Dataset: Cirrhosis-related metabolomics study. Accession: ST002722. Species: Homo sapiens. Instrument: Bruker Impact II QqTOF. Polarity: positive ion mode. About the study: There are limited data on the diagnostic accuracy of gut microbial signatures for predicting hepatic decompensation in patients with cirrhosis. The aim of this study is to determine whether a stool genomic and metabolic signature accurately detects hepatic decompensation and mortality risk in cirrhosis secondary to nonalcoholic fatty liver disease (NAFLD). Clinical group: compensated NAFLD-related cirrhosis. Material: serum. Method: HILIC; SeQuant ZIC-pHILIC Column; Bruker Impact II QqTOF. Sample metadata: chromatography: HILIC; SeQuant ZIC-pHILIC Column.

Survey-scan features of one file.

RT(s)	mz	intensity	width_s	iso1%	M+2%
397	208.134	1.6e3	17	-	-
397	257.114	1.2e3	11	-	-
397	691.347	9.7e2	20	-	-
397	538.388	8.7e2	91	-	-
397	151.096	5.3e2	44	-	-
400	230.103	1.0e3	11	-	-
400	565.361	8.3e2	25	102	-
400	296.117	7.6e2	46	-	-
400	158.082	7.4e2	19	-	-
400	180.088	5.9e2	17	-	-
400	632.366	5.8e2	28	-	-
400	648.397	5.1e2	11	-	-
400	197.118	5.0e2	26	-	-
400	113.060	4.0e2	16	-	-
403	759.573	1.9e3	78	-	-
403	572.363	1.5e3	33	-	-
403	200.056	1.0e3	19	-	-
403	627.901	1.0e3	16	104	-
403	542.320	9.5e2	23	-	-
403	421.271	9.4e2	88	-	-
403	509.821	8.4e2	30	-	-
403	705.588	6.9e2	25	-	-
403	683.936	6.3e2	13	-	-
403	571.859	5.4e2	13	-	-
403	549.378	5.2e2	22	-	-
403	743.434	4.8e2	36	-	-
406	660.398	1.9e3	22	49	-
406	844.469	1.2e3	19	69	-
406	565.353	8.6e2	23	99	-
406	439.283	7.0e2	84	-	-
406	583.255	6.1e2	18	-	-
406	761.590	5.9e2	42	-	-
406	315.232	5.7e2	63	-	-
406	438.268	5.6e2	19	-	-
407	128.071	8.8e2	13	-	-
407	530.824	7.3e2	19	-	-
407	144.983	6.9e2	44	-	-
407	195.123	5.7e2	39	-	-
407	586.865	5.6e2	16	-	-
407	700.454	5.2e2	10	-	-
407	682.426	3.7e2	15	-	-
410	186.113	1.3e3	10	-	-
410	144.066	1.2e3	30	-	-
410	228.196	1.1e3	49	-	-
410	512.342	9.1e2	21	-	-
410	680.483	6.2e2	62	-	-
410	171.102	5.9e2	28	-	-
413	163.043	2.3e3	9	-	-
413	436.255	1.7e3	85	-	-
413	333.145	7.9e2	30	-	-
413	629.401	7.0e2	23	-	-
413	621.391	6.9e2	26	-	-
413	641.897	6.9e2	25	-	-
413	692.447	6.7e2	16	-	-
416	210.115	1.7e3	13	-	-
416	114.055	1.4e3	15	-	-
416	683.434	7.8e2	20	-	-
416	180.102	6.4e2	13	-	-
416	707.424	5.3e2	40	-	-
416	787.605	4.5e2	21	-	-
419	747.480	7.0e2	23	-	-
419	272.136	5.8e2	18	-	-
419	125.025	5.6e2	13	-	-
421	114.067	2.0e3	24	-	-
421	641.368	6.8e2	18	-	-
424	547.286	1.3e3	11	-	-
424	373.192	7.9e2	27	-	-
424	394.198	5.0e2	13	-	-
427	192.102	9.3e2	14	-	-
429	115.051	2.0e3	11	-	-
429	247.093	1.1e3	11	-	-
429	196.061	9.6e2	15	-	-
429	458.205	4.9e2	15	-	-
432	497.299	2.2e3	20	-	-
432	770.511	1.2e3	17	56	-
432	521.298	8.7e2	17	-	-
436	76.039	6.0e2	20	-	-
438	181.072	8.4e2	9	-	-
438	199.083	7.1e2	11	-	-
440	160.133	9.6e2	9	-	-
440	146.119	7.2e2	20	-	-
443	460.257	9.6e2	81	-	-
446	118.050	1.1e3	15	-	-
446	231.098	8.8e2	16	-	-
446	412.254	7.0e2	69	-	-
446	430.169	6.5e2	21	-	-
446	456.307	4.9e2	17	-	-
449	454.293	1.5e3	66	-	-
449	478.291	7.3e2	93	-	-
449	426.260	5.4e2	18	-	-
452	313.273	6.9e2	53	-	-
452	131.118	6.4e2	52	-	-
452	729.591	5.2e2	40	-	-
455	190.083	2.1e3	29	-	-
455	518.323	1.9e3	35	-	-
455	142.087	1.9e3	15	-	-
455	246.206	1.6e3	101	-	-
455	707.424	7.7e2	29	-	-
455	483.250	5.9e2	18	-	-
455	162.056	5.3e2	15	-	-
458	114.066	2.7e3	34	-	-
458	148.061	1.4e3	28	-	-
458	588.290	1.1e3	21	-	-
458	258.108	1.1e3	12	-	-
458	566.307	9.2e2	21	-	-
458	810.607	6.7e2	41	81	63
458	761.588	6.4e2	55	-	-
458	676.551	5.8e2	95	-	-
461	540.295	2.0e3	28	46	-
461	510.390	1.9e3	40	30	-
461	564.295	1.5e3	28	-	-
461	281.074	1.2e3	18	-	-
461	102.055	1.1e3	26	-	-
461	495.328	9.8e2	43	-	-
461	170.042	9.2e2	12	-	-
461	104.071	7.2e2	22	-	-
461	167.091	6.1e2	12	-	-
461	707.436	5.3e2	31	-	-
464	191.049	1.2e3	26	-	-
464	228.197	8.1e2	37	-	-
464	907.593	7.4e2	15	-	-
464	785.588	6.8e2	43	-	-
464	484.366	6.4e2	29	-	-
464	808.582	5.9e2	40	-	-
464	548.365	5.7e2	25	-	-
467	148.044	1.1e3	24	-	-
467	209.129	9.5e2	15	-	-
467	429.284	8.9e2	21	-	-
467	810.594	8.7e2	53	63	-
467	932.577	6.9e2	21	-	-
467	731.604	5.1e2	37	-	-
467	519.330	5.0e2	28	-	-
467	633.257	4.8e2	19	-	-
467	240.091	4.3e2	19	-	-
470	129.066	2.7e3	31	-	-
470	172.097	2.2e3	11	-	-
470	578.266	1.3e3	14	-	-
470	380.257	8.5e2	164	-	-
470	144.066	5.9e2	38	-	-
473	413.143	1.3e3	11	-	-
473	116.071	8.5e2	38	-	-
473	689.562	3.8e2	29	-	-
474	311.200	7.2e2	22	-	-
474	153.023	5.4e2	17	-	-
477	123.066	1.8e3	11	-	-
477	282.100	1.4e3	61	-	-
477	150.077	1.1e3	20	-	-
477	438.270	5.1e2	14	-	-
478	202.156	1.8e3	11	-	-
478	168.087	1.7e3	11	-	-
478	105.055	1.2e3	8	-	-
478	316.114	1.0e3	14	-	-
478	258.119	9.8e2	11	-	-
478	456.309	5.8e2	62	-	-
478	120.081	5.7e2	20	-	-
481	855.337	1.8e3	17	49	-
481	597.314	1.5e3	21	-	-
481	645.313	1.0e3	20	-	-
481	159.077	7.9e2	21	-	-
481	623.329	7.3e2	15	-	-
481	426.262	5.7e2	34	-	-
484	76.039	2.7e3	14	-	-
484	621.315	1.5e3	19	-	-
484	141.066	6.6e2	12	-	-
486	201.112	6.9e2	34	-	-
489	613.418	2.4e3	13	37	-
489	176.140	2.3e3	13	-	-
489	222.098	1.9e3	13	-	-
489	129.056	1.2e3	10	-	-
489	272.134	1.1e3	16	-	-
489	641.449	1.1e3	10	-	-
489	128.071	9.2e2	35	-	-
489	363.286	6.1e2	10	-	-
492	169.061	2.4e3	21	-	-
492	118.074	1.9e3	19	-	-
492	202.119	1.3e3	26	-	-
494	319.197	6.7e2	10	-	-
494	421.271	5.9e2	16	-	-
496	155.046	1.3e3	13	-	-
499	499.350	6.9e2	23	-	-
502	317.208	1.2e3	10	-	-
502	218.113	7.5e2	11	-	-
502	241.083	7.4e2	14	-	-
502	201.088	7.0e2	12	-	-
502	144.982	5.4e2	9	-	-
504	131.119	5.5e2	33	-	-
504	315.232	5.3e2	39	-	-
507	103.050	1.1e3	7	-	-
507	186.113	9.1e2	25	-	-
508	228.196	5.9e2	18	-	-
511	429.282	6.9e2	43	-	-
511	197.129	5.4e2	7	-	-
514	105.030	2.1e3	15	-	-
514	303.191	2.0e3	15	-	-
514	132.102	1.8e3	18	-	-
514	705.576	6.5e2	15	-	-
517	112.112	5.4e2	10	-	-
519	102.091	1.0e3	10	-	-
519	347.124	6.5e2	13	-	-
519	125.071	4.8e2	15	-	-
